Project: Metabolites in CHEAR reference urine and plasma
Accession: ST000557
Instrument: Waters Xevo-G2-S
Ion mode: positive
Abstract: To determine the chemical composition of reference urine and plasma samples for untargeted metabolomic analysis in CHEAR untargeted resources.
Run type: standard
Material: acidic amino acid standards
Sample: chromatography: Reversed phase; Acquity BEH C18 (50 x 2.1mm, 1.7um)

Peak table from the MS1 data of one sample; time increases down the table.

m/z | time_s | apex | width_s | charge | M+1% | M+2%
220.943 | 404 | 6.7e2 | 13 | - | - | -
259.037 | 404 | 5.3e2 | 6 | - | - | -
217.105 | 404 | 4.8e2 | 12 | - | - | -
585.043 | 404 | 3.7e2 | 5 | - | - | -
503.114 | 404 | 3.3e2 | 8 | - | - | -
184.989 | 405 | 9.5e2 | 16 | - | - | -
107.061 | 405 | 6.9e2 | 19 | - | - | -
168.020 | 405 | 5.5e2 | 10 | - | - | -
115.050 | 405 | 3.2e2 | 11 | - | - | -
184.978 | 406 | 6.5e2 | 19 | - | - | -
143.060 | 406 | 5.9e2 | 14 | - | - | -
297.031 | 406 | 5.6e2 | 11 | - | - | -
103.959 | 406 | 4.6e2 | 11 | - | - | -
523.106 | 406 | 4.5e2 | 5 | - | - | -
90.523 | 406 | 4.0e2 | 9 | - | - | -
175.020 | 406 | 3.6e2 | 7 | - | - | -
424.892 | 406 | 2.7e2 | 8 | - | - | -
195.119 | 407 | 5.1e2 | 9 | - | - | -
520.346 | 407 | 3.5e2 | 11 | - | - | -
399.014 | 407 | 3.3e2 | 7 | - | - | -
171.157 | 407 | 2.6e2 | 5 | - | - | -
372.063 | 408 | 8.5e2 | 9 | - | - | -
160.097 | 408 | 8.1e2 | 16 | - | - | -
288.925 | 408 | 7.7e2 | 9 | - | - | -
108.070 | 408 | 6.6e2 | 30 | - | - | -
102.532 | 409 | 7.6e2 | 22 | - | - | -
372.081 | 409 | 6.2e2 | 4 | - | - | -
312.011 | 409 | 5.9e2 | 14 | - | - | -
171.143 | 409 | 5.8e2 | 4 | - | - | -
194.110 | 409 | 5.6e2 | 8 | - | - | -
304.301 | 409 | 4.1e2 | 6 | - | - | -
143.992 | 410 | 6.9e2 | 7 | - | - | -
175.030 | 410 | 4.4e2 | 9 | - | - | -
413.095 | 411 | 7.9e2 | 5 | - | - | -
202.038 | 412 | 9.4e2 | 5 | - | - | -
74.016 | 412 | 9.4e2 | 8 | - | - | -
102.046 | 412 | 8.3e2 | 8 | - | - | -
178.023 | 412 | 7.3e2 | 6 | - | - | -
86.014 | 412 | 6.1e2 | 7 | - | - | -
139.020 | 412 | 5.3e2 | 13 | - | - | -
176.952 | 412 | 4.6e2 | 7 | - | - | -
357.257 | 414 | 1.0e3 | 5 | - | - | -
194.115 | 414 | 9.7e2 | 12 | - | - | -
269.815 | 414 | 7.5e2 | 7 | - | - | -
140.073 | 414 | 7.2e2 | 10 | - | - | -
212.123 | 414 | 7.0e2 | 4 | - | - | -
102.049 | 414 | 4.5e2 | 7 | - | - | -
87.024 | 414 | 3.4e2 | 8 | - | - | -
301.070 | 415 | 1.1e3 | 7 | - | - | -
390.037 | 415 | 1.1e3 | 8 | - | - | -
269.874 | 415 | 1.0e3 | 6 | - | - | -
271.931 | 415 | 8.8e2 | 7 | - | - | -
146.063 | 415 | 8.5e2 | 8 | - | - | -
103.044 | 415 | 5.8e2 | 10 | - | - | -
271.130 | 415 | 5.4e2 | 6 | - | - | -
389.205 | 415 | 5.0e2 | 6 | - | - | -
487.325 | 417 | 1.0e3 | 7 | - | - | -
270.130 | 417 | 6.4e2 | 9 | - | - | -
259.032 | 417 | 6.0e2 | 5 | - | - | -
699.319 | 418 | 9.4e2 | 7 | - | - | -
487.371 | 418 | 8.5e2 | 5 | - | - | -
355.207 | 418 | 7.0e2 | 5 | - | - | -
332.333 | 419 | 1.1e3 | 6 | - | - | -
300.184 | 419 | 5.8e2 | 7 | - | - | -
458.303 | 420 | 5.0e2 | 14 | - | - | -
500.357 | 420 | 4.3e2 | 9 | - | - | -
107.060 | 421 | 6.0e2 | 9 | - | - | -
457.311 | 421 | 5.0e2 | 8 | - | - | -
255.946 | 421 | 3.9e2 | 5 | - | - | -
221.013 | 421 | 3.7e2 | 11 | - | - | -
169.076 | 421 | 3.7e2 | 9 | - | - | -
356.909 | 422 | 5.3e2 | 5 | - | - | -
253.997 | 422 | 4.9e2 | 11 | - | - | -
114.045 | 422 | 3.8e2 | 6 | - | - | -
430.913 | 422 | 2.9e2 | 10 | - | - | -
150.017 | 423 | 7.6e2 | 11 | - | - | -
239.054 | 423 | 6.8e2 | 7 | - | - | -
100.112 | 423 | 5.4e2 | 7 | - | - | -
492.028 | 424 | 1.1e3 | 11 | - | - | -
365.117 | 424 | 1.0e3 | 6 | - | - | -
217.050 | 424 | 9.4e2 | 8 | - | - | -
266.938 | 424 | 8.1e2 | 31 | - | - | -
220.930 | 424 | 6.6e2 | 19 | - | - | -
324.214 | 424 | 5.9e2 | 7 | - | - | -
278.897 | 424 | 5.0e2 | 12 | - | - | -
141.957 | 424 | 4.9e2 | 20 | - | - | -
133.071 | 424 | 4.8e2 | 5 | - | - | -
140.993 | 424 | 4.0e2 | 18 | - | - | -
271.959 | 424 | 3.3e2 | 6 | - | - | -
270.189 | 424 | 2.9e2 | 8 | - | - | -
226.943 | 425 | 7.2e2 | 8 | - | - | -
349.175 | 426 | 6.1e2 | 7 | - | - | -
172.124 | 426 | 4.9e2 | 8 | - | - | -
301.086 | 426 | 4.3e2 | 8 | - | - | -
494.027 | 426 | 4.1e2 | 8 | - | - | -
172.958 | 426 | 4.1e2 | 19 | - | - | -
124.089 | 426 | 3.6e2 | 6 | - | - | -
164.028 | 426 | 3.5e2 | 7 | - | - | -
335.111 | 427 | 1.0e3 | 7 | - | - | -
354.075 | 427 | 6.1e2 | 10 | - | - | -
184.976 | 427 | 5.6e2 | 11 | - | - | -
274.269 | 427 | 5.5e2 | 9 | - | - | -
372.061 | 427 | 4.4e2 | 7 | - | - | -
354.064 | 428 | 6.1e2 | 17 | - | - | -
141.069 | 428 | 5.8e2 | 10 | - | - | -
313.138 | 428 | 4.7e2 | 8 | - | - | -
220.941 | 428 | 4.5e2 | 6 | - | - | -
437.187 | 428 | 4.4e2 | 6 | - | - | -
126.040 | 428 | 4.2e2 | 5 | - | - | -
392.299 | 428 | 4.1e2 | 9 | - | - | -
143.058 | 429 | 8.8e2 | 8 | - | - | -
81.520 | 429 | 6.7e2 | 10 | - | - | -
146.058 | 429 | 4.7e2 | 21 | - | - | -
104.107 | 429 | 3.5e2 | 5 | - | - | -
143.996 | 430 | 9.1e2 | 12 | - | - | -
100.115 | 430 | 6.7e2 | 6 | - | - | -
254.058 | 430 | 6.6e2 | 7 | - | - | -
90.527 | 430 | 6.2e2 | 17 | - | - | -
356.903 | 430 | 4.4e2 | 5 | - | - | -
304.295 | 430 | 3.6e2 | 4 | - | - | -
281.092 | 430 | 3.6e2 | 11 | - | - | -
194.120 | 431 | 1.0e3 | 18 | - | - | -
378.321 | 431 | 8.7e2 | 6 | - | - | -
251.080 | 431 | 5.1e2 | 5 | - | - | -
337.119 | 431 | 4.5e2 | 7 | - | - | -
538.046 | 431 | 4.4e2 | 5 | - | - | -
146.065 | 431 | 2.8e2 | 8 | - | - | -
364.344 | 432 | 7.9e2 | 10 | - | - | -
382.319 | 432 | 3.6e2 | 8 | - | - | -
541.063 | 432 | 2.9e2 | 9 | - | - | -
254.072 | 433 | 5.4e2 | 7 | - | - | -
683.405 | 433 | 5.3e2 | 6 | - | - | -
250.175 | 433 | 4.9e2 | 10 | - | - | -
179.123 | 433 | 3.8e2 | 6 | - | - | -
640.397 | 434 | 7.1e2 | 5 | - | - | -
171.102 | 434 | 6.9e2 | 8 | - | - | -
126.048 | 434 | 6.0e2 | 6 | - | - | -
130.160 | 434 | 5.0e2 | 17 | - | - | -
207.159 | 434 | 4.1e2 | 10 | - | - | -
466.321 | 434 | 4.1e2 | 4 | - | - | -
255.942 | 434 | 3.8e2 | 16 | - | - | -
539.010 | 434 | 3.6e2 | 12 | - | - | -
145.986 | 434 | 3.5e2 | 14 | - | - | -
238.049 | 434 | 3.4e2 | 8 | - | - | -
141.988 | 435 | 1.1e3 | 4 | - | - | -
375.253 | 435 | 1.1e3 | 9 | - | - | -
551.319 | 435 | 1.1e3 | 7 | - | - | -
575.417 | 435 | 1.0e3 | 7 | - | - | -
125.995 | 435 | 9.6e2 | 8 | - | - | -
128.057 | 435 | 8.3e2 | 9 | - | - | -
174.956 | 435 | 8.3e2 | 19 | - | - | -
186.979 | 435 | 7.9e2 | 25 | - | - | -
634.437 | 435 | 7.2e2 | 5 | - | - | -
678.476 | 435 | 6.1e2 | 5 | - | - | -
157.095 | 435 | 6.0e2 | 6 | - | - | -
123.047 | 435 | 5.4e2 | 20 | - | - | -
92.036 | 435 | 4.8e2 | 16 | - | - | -
311.997 | 435 | 4.3e2 | 11 | - | - | -
176.953 | 435 | 4.0e2 | 8 | - | - | -
168.019 | 435 | 3.5e2 | 5 | - | - | -
305.992 | 436 | 1.1e3 | 10 | - | - | -
290.015 | 436 | 1.1e3 | 7 | - | - | -
301.071 | 436 | 8.6e2 | 27 | - | - | -
168.075 | 436 | 5.8e2 | 8 | - | - | -
158.969 | 436 | 5.7e2 | 11 | - | - | -
335.121 | 436 | 5.1e2 | 6 | - | - | -
388.232 | 436 | 4.8e2 | 7 | - | - | -
186.536 | 436 | 4.0e2 | 7 | - | - | -
471.097 | 437 | 1.0e3 | 4 | - | - | -
384.346 | 437 | 9.7e2 | 5 | - | - | -
458.348 | 437 | 8.6e2 | 8 | - | - | -
530.436 | 437 | 8.1e2 | 7 | - | - | -
171.107 | 437 | 7.1e2 | 11 | - | - | -
259.026 | 437 | 5.7e2 | 7 | - | - | -
707.132 | 437 | 3.6e2 | 8 | - | - | -
288.904 | 437 | 3.4e2 | 10 | - | - | -
301.058 | 437 | 3.2e2 | 11 | - | - | -
501.082 | 438 | 6.9e2 | 10 | - | - | -
140.074 | 438 | 5.6e2 | 10 | - | - | -
266.931 | 438 | 3.5e2 | 9 | - | - | -
168.084 | 439 | 1.1e3 | 8 | - | - | -
174.093 | 439 | 9.1e2 | 8 | - | - | -
525.099 | 439 | 8.4e2 | 8 | - | - | -
123.052 | 439 | 6.9e2 | 8 | - | - | -
288.936 | 439 | 5.4e2 | 13 | - | - | -
173.118 | 439 | 3.6e2 | 8 | - | - | -
538.023 | 440 | 8.2e2 | 5 | - | - | -
365.131 | 440 | 8.2e2 | 7 | - | - | -
251.055 | 440 | 5.7e2 | 9 | - | - | -
274.280 | 440 | 4.7e2 | 10 | - | - | -
350.302 | 440 | 4.3e2 | 6 | - | - | -
359.192 | 440 | 3.8e2 | 9 | - | - | -
109.524 | 440 | 3.4e2 | 6 | - | - | -
143.979 | 440 | 2.6e2 | 9 | - | - | -
194.112 | 441 | 1.1e3 | 23 | - | - | -
312.360 | 441 | 8.7e2 | 6 | - | - | -
107.061 | 441 | 8.5e2 | 18 | - | - | -
81.524 | 441 | 5.1e2 | 14 | - | - | -
140.990 | 441 | 4.9e2 | 11 | - | - | -
501.145 | 441 | 4.8e2 | 7 | - | - | -
197.106 | 441 | 3.9e2 | 6 | - | - | -
192.143 | 441 | 3.8e2 | 6 | - | - | -
110.017 | 442 | 8.9e2 | 12 | - | - | -
97.993 | 442 | 5.6e2 | 4 | - | - | -
452.380 | 442 | 4.2e2 | 12 | - | - | -
437.104 | 442 | 4.1e2 | 5 | - | - | -
168.020 | 442 | 3.7e2 | 6 | - | - | -
174.095 | 443 | 8.4e2 | 6 | - | - | -
230.145 | 443 | 6.4e2 | 17 | - | - | -
173.076 | 443 | 4.5e2 | 20 | - | - | -
476.045 | 443 | 4.2e2 | 6 | - | - | -
436.358 | 443 | 3.0e2 | 14 | - | - | -
338.342 | 443 | 3.0e2 | 10 | - | - | -
301.078 | 444 | 9.7e2 | 11 | - | - | -
220.930 | 444 | 7.4e2 | 9 | - | - | -
170.071 | 444 | 5.6e2 | 5 | - | - | -
111.520 | 444 | 4.6e2 | 13 | - | - | -
128.065 | 444 | 4.4e2 | 6 | - | - | -
143.998 | 445 | 8.4e2 | 27 | - | - | -
358.197 | 445 | 8.3e2 | 10 | - | - | -
444.296 | 445 | 8.2e2 | 6 | - | - | -
174.957 | 445 | 7.5e2 | 12 | - | - | -
327.299 | 445 | 6.8e2 | 8 | - | - | -
392.327 | 445 | 6.2e2 | 4 | - | - | -
440.118 | 445 | 5.0e2 | 7 | - | - | -
190.044 | 445 | 4.6e2 | 7 | - | - | -
192.135 | 445 | 4.0e2 | 9 | - | - | -
145.990 | 445 | 3.7e2 | 6 | - | - | -
335.133 | 445 | 2.7e2 | 6 | - | - | -
131.539 | 446 | 1.0e3 | 9 | - | - | -
540.047 | 446 | 9.3e2 | 8 | - | - | -
149.081 | 446 | 8.0e2 | 19 | - | - | -
501.139 | 446 | 6.7e2 | 7 | - | - | -
143.993 | 446 | 6.4e2 | 10 | - | - | -
708.479 | 446 | 6.0e2 | 10 | - | - | -
179.124 | 446 | 4.4e2 | 9 | - | - | -
118.122 | 446 | 3.5e2 | 17 | - | - | -
538.033 | 448 | 1.1e3 | 7 | - | - | -
140.070 | 448 | 1.1e3 | 21 | - | - | -
254.064 | 448 | 7.1e2 | 13 | - | - | -
517.358 | 448 | 6.8e2 | 7 | - | - | -
337.115 | 448 | 6.6e2 | 12 | - | - | -
584.471 | 448 | 6.6e2 | 8 | - | - | -
191.048 | 448 | 6.1e2 | 13 | - | - | -
355.257 | 448 | 5.7e2 | 5 | - | - | -
81.521 | 448 | 5.7e2 | 14 | - | - | -
119.090 | 448 | 5.1e2 | 10 | - | - | -
496.388 | 448 | 4.7e2 | 5 | - | - | -
554.455 | 448 | 4.3e2 | 8 | - | - | -
195.126 | 448 | 3.6e2 | 7 | - | - | -
443.324 | 448 | 3.3e2 | 10 | - | - | -
388.222 | 449 | 7.7e2 | 9 | - | - | -
257.015 | 449 | 6.5e2 | 9 | - | - | -
443.344 | 449 | 5.2e2 | 8 | - | - | -
143.054 | 449 | 4.7e2 | 8 | - | - | -
360.181 | 450 | 9.2e2 | 23 | - | - | -
174.082 | 450 | 4.6e2 | 8 | - | - | -
173.082 | 450 | 4.5e2 | 8 | - | - | -
372.264 | 450 | 3.9e2 | 14 | - | - | -
102.092 | 450 | 3.4e2 | 13 | - | - | -
104.106 | 450 | 3.0e2 | 9 | - | - | -
131.528 | 451 | 1.1e3 | 24 | - | - | -
221.011 | 451 | 1.0e3 | 3 | - | - | -
257.006 | 451 | 8.5e2 | 9 | - | - | -
663.446 | 451 | 6.2e2 | 11 | - | - | -
362.918 | 451 | 4.1e2 | 17 | - | - | -
273.168 | 451 | 3.2e2 | 8 | - | - | -
288.927 | 452 | 1.1e3 | 6 | - | - | -
394.255 | 452 | 3.7e2 | 13 | - | - | -
184.991 | 453 | 1.1e3 | 14 | - | - | -
194.122 | 453 | 9.7e2 | 14 | - | - | -
334.331 | 453 | 8.3e2 | 13 | - | - | -
217.098 | 453 | 5.8e2 | 14 | - | - | -
444.303 | 453 | 5.1e2 | 7 | - | - | -
274.271 | 453 | 5.1e2 | 8 | - | - | -
312.012 | 453 | 5.0e2 | 11 | - | - | -
168.088 | 453 | 3.8e2 | 8 | - | - | -
273.160 | 453 | 3.6e2 | 11 | - | - | -
178.132 | 454 | 1.1e3 | 6 | - | - | -
149.084 | 454 | 9.9e2 | 9 | - | - | -
124.086 | 454 | 7.9e2 | 6 | - | - | -
140.995 | 454 | 7.1e2 | 14 | - | - | -
422.353 | 454 | 7.1e2 | 11 | - | - | -
538.013 | 454 | 6.6e2 | 9 | - | - | -
388.191 | 454 | 6.3e2 | 21 | - | - | -
92.040 | 454 | 5.6e2 | 12 | - | - | -
352.308 | 454 | 5.5e2 | 18 | - | - | -
538.073 | 455 | 9.0e2 | 9 | - | - | -
168.080 | 455 | 7.8e2 | 4 | - | - | -
154.072 | 455 | 6.7e2 | 5 | - | - | -
110.019 | 455 | 5.5e2 | 7 | - | - | -
194.107 | 455 | 5.4e2 | 13 | - | - | -
254.996 | 455 | 5.0e2 | 7 | - | - | -
143.072 | 455 | 4.8e2 | 8 | - | - | -
115.058 | 455 | 3.8e2 | 10 | - | - | -
575.004 | 456 | 1.1e3 | 6 | - | - | -
275.056 | 456 | 6.7e2 | 14 | - | - | -
288.907 | 456 | 6.7e2 | 8 | - | - | -
474.400 | 456 | 5.8e2 | 6 | - | - | -
186.978 | 456 | 5.4e2 | 11 | - | - | -
130.067 | 456 | 3.8e2 | 9 | - | - | -
123.054 | 456 | 3.5e2 | 7 | - | - | -
174.091 | 457 | 1.1e3 | 18 | - | - | -
399.243 | 457 | 1.0e3 | 11 | - | - | -
356.286 | 457 | 8.6e2 | 11 | - | - | -
217.110 | 457 | 5.1e2 | 20 | - | - | -
365.148 | 457 | 4.1e2 | 9 | - | - | -
301.057 | 457 | 2.5e2 | 6 | - | - | -
230.142 | 458 | 1.0e3 | 6 | - | - | -
423.390 | 458 | 9.4e2 | 15 | - | - | -
521.346 | 458 | 8.6e2 | 6 | - | - | -
443.329 | 458 | 8.6e2 | 10 | - | - | -
192.141 | 458 | 5.1e2 | 8 | - | - | -
530.379 | 458 | 3.7e2 | 12 | - | - | -
451.307 | 459 | 9.9e2 | 6 | - | - | -
379.340 | 459 | 8.9e2 | 19 | - | - | -
158.963 | 459 | 8.5e2 | 14 | - | - | -
173.075 | 459 | 7.6e2 | 8 | - | - | -
174.955 | 459 | 6.5e2 | 10 | - | - | -
290.011 | 459 | 6.3e2 | 8 | - | - | -
430.899 | 459 | 5.8e2 | 10 | - | - | -
358.213 | 459 | 5.5e2 | 11 | - | - | -
520.319 | 459 | 5.4e2 | 12 | - | - | -
102.535 | 460 | 7.0e2 | 10 | - | - | -
154.066 | 460 | 6.7e2 | 11 | - | - | -
254.073 | 460 | 5.7e2 | 9 | - | - | -
334.316 | 460 | 5.1e2 | 10 | - | - | -
442.353 | 460 | 3.4e2 | 9 | - | - | -
230.151 | 461 | 4.8e2 | 10 | - | - | -
501.079 | 461 | 4.3e2 | 10 | - | - | -
194.125 | 462 | 1.1e3 | 9 | - | - | -
399.250 | 462 | 1.1e3 | 11 | - | - | -
108.070 | 462 | 1.1e3 | 34 | - | - | -
473.086 | 462 | 1.1e3 | 5 | - | - | -
356.342 | 462 | 9.7e2 | 8 | - | - | -
217.104 | 462 | 7.8e2 | 11 | - | - | -
140.067 | 462 | 7.4e2 | 11 | - | - | -
362.932 | 462 | 7.0e2 | 18 | - | - | -
382.315 | 462 | 5.8e2 | 19 | - | - | -
254.061 | 462 | 5.5e2 | 13 | - | - | -
561.028 | 462 | 4.4e2 | 7 | - | - | -
441.127 | 462 | 4.1e2 | 4 | - | - | -
664.435 | 462 | 3.5e2 | 9 | - | - | -
301.083 | 463 | 1.0e3 | 10 | - | - | -
501.112 | 463 | 9.4e2 | 22 | - | - | -
337.255 | 463 | 7.5e2 | 10 | - | - | -
360.187 | 463 | 5.9e2 | 13 | - | - | -
439.145 | 463 | 5.8e2 | 7 | - | - | -
362.917 | 463 | 5.7e2 | 9 | - | - | -
186.975 | 463 | 5.6e2 | 6 | - | - | -
140.992 | 463 | 4.9e2 | 13 | - | - | -
220.934 | 463 | 4.4e2 | 9 | - | - | -
578.979 | 463 | 3.8e2 | 7 | - | - | -
112.016 | 464 | 1.1e3 | 11 | - | - | -
473.386 | 464 | 9.5e2 | 6 | - | - | -
423.101 | 464 | 8.0e2 | 7 | - | - | -
709.532 | 464 | 7.6e2 | 7 | - | - | -
708.462 | 464 | 7.5e2 | 16 | - | - | -
149.078 | 464 | 7.1e2 | 12 | - | - | -
543.025 | 464 | 5.5e2 | 5 | - | - | -
274.271 | 464 | 5.4e2 | 22 | - | - | -
356.303 | 464 | 5.2e2 | 9 | - | - | -
161.088 | 464 | 5.1e2 | 14 | - | - | -
281.103 | 464 | 4.7e2 | 8 | - | - | -
466.377 | 464 | 4.6e2 | 8 | - | - | -
228.197 | 464 | 4.6e2 | 9 | - | - | -
157.079 | 465 | 8.7e2 | 5 | - | - | -
310.299 | 465 | 7.8e2 | 6 | - | - | -
280.115 | 465 | 7.3e2 | 8 | - | - | -
158.967 | 465 | 7.0e2 | 8 | - | - | -
436.102 | 465 | 6.0e2 | 6 | - | - | -
537.537 | 465 | 5.5e2 | 14 | - | - | -
335.127 | 465 | 4.0e2 | 13 | - | - | -
275.052 | 466 | 9.8e2 | 7 | - | - | -
542.034 | 466 | 8.3e2 | 14 | - | - | -
559.022 | 466 | 6.9e2 | 11 | - | - | -
450.346 | 466 | 6.1e2 | 10 | - | - | -
501.066 | 466 | 5.8e2 | 28 | - | - | -
278.092 | 466 | 5.8e2 | 6 | - | - | -
501.332 | 466 | 4.7e2 | 10 | - | - | -
578.997 | 466 | 4.3e2 | 9 | - | - | -
121.971 | 467 | 1.0e3 | 10 | - | - | -
506.336 | 467 | 6.5e2 | 8 | - | - | -
356.322 | 467 | 5.8e2 | 12 | - | - | -
582.119 | 467 | 5.5e2 | 9 | - | - | -
524.419 | 467 | 5.2e2 | 7 | - | - | -
360.326 | 468 | 1.1e3 | 7 | - | - | -
108.064 | 468 | 9.1e2 | 16 | - | - | -
457.307 | 468 | 7.6e2 | 10 | - | - | -
167.154 | 468 | 7.1e2 | 23 | - | - | -
226.937 | 468 | 6.8e2 | 16 | - | - | -
124.085 | 468 | 6.5e2 | 7 | - | - | -
123.963 | 468 | 6.5e2 | 13 | - | - | -
356.068 | 468 | 6.5e2 | 9 | - | - | -
521.336 | 468 | 4.4e2 | 7 | - | - | -
156.080 | 468 | 4.3e2 | 16 | - | - | -
376.305 | 468 | 3.8e2 | 5 | - | - | -
173.117 | 468 | 3.5e2 | 13 | - | - | -
265.960 | 469 | 1.1e3 | 12 | - | - | -
131.541 | 469 | 6.9e2 | 13 | - | - | -
